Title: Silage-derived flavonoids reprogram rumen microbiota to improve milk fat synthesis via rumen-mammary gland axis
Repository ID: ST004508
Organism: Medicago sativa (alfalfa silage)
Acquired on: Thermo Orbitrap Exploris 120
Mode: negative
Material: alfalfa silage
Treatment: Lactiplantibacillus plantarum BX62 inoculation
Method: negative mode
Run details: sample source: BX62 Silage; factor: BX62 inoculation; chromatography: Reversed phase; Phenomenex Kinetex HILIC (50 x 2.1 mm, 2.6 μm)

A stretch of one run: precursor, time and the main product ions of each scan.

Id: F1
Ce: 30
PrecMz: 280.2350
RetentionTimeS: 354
peak_list:
- [59.0136, 12]
- [78.9587, 12]
- [280.2348, 999]

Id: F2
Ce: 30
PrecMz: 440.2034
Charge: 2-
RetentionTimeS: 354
peak_list:
- [101.0241, 204]
- [113.0240, 999]
- [115.0032, 209]
- [119.0346, 137]
- [127.0397, 66]
- [139.0032, 65]
- [155.0344, 128]
- [157.0135, 244]
- [217.0340, 71]
- [277.0557, 109]
- [397.0965, 386]
- [437.3029, 151]
- [440.2075, 628]
- [657.3625, 124]

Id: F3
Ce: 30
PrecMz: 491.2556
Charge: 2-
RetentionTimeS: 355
peak_list:
- [277.2160, 161]
- [295.2263, 100]
- [469.2416, 265]
- [469.7436, 407]
- [470.2490, 999]
- [470.7510, 435]
- [471.2520, 96]
- [633.3996, 94]
- [793.4318, 182]
- [794.4376, 203]
- [795.4484, 401]
- [796.4512, 134]
- [922.4873, 101]
- [923.4949, 210]

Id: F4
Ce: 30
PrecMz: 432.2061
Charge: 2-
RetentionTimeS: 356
peak_list:
- [101.0240, 320]
- [111.0082, 358]
- [113.0240, 808]
- [119.0344, 243]
- [152.9952, 618]
- [432.2045, 710]
- [439.3195, 762]
- [440.3223, 241]
- [513.3187, 331]
- [515.3336, 178]
- [581.3437, 150]
- [641.3665, 999]
- [642.3694, 349]
- [643.3804, 555]

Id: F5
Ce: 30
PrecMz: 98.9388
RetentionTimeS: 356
peak_list:
- [55.0188, 15]
- [59.0136, 16]
- [71.0137, 16]
- [98.9388, 999]

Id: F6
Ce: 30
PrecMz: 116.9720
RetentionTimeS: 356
peak_list:
- [73.0292, 999]
- [99.0086, 108]
- [99.9254, 790]

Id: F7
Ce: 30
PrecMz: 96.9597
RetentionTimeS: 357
peak_list:
- [69.0346, 11]
- [78.9588, 54]
- [96.9597, 999]

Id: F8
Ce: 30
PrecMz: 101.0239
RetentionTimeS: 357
peak_list:
- [73.0291, 999]
- [101.0240, 980]

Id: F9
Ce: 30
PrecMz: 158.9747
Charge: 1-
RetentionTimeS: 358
peak_list:
- [100.9332, 999]
- [101.9333, 63]

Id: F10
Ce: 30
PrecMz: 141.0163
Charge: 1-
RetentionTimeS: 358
peak_list:
- [59.0136, 999]
- [60.0169, 41]

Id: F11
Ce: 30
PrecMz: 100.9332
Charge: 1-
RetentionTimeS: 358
peak_list:
- [73.0293, 11]
- [100.9332, 999]

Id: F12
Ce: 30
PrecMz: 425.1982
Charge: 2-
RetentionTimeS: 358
peak_list:
- [89.0241, 98]
- [113.0240, 382]
- [115.0032, 111]
- [155.0343, 41]
- [157.0134, 72]
- [367.0861, 116]
- [425.1982, 169]
- [437.3039, 98]
- [439.3194, 999]
- [440.3227, 300]

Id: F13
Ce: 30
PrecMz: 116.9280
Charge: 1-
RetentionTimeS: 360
peak_list:
- [59.0136, 5]
- [73.0292, 55]
- [99.0086, 6]
- [99.9254, 35]
- [116.9281, 999]

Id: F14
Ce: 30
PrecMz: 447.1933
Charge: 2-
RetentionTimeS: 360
peak_list:
- [113.0243, 371]
- [115.0036, 107]
- [118.9688, 492]
- [141.0159, 183]
- [157.0130, 104]
- [200.9441, 159]
- [282.9471, 213]
- [283.2638, 219]
- [365.2665, 154]
- [367.0860, 131]
- [425.1967, 301]
- [425.7003, 146]
- [439.3197, 999]
- [440.3226, 288]

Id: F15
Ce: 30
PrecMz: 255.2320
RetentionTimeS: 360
peak_list:
- [255.1608, 7]
- [255.2317, 999]
- [255.3029, 7]
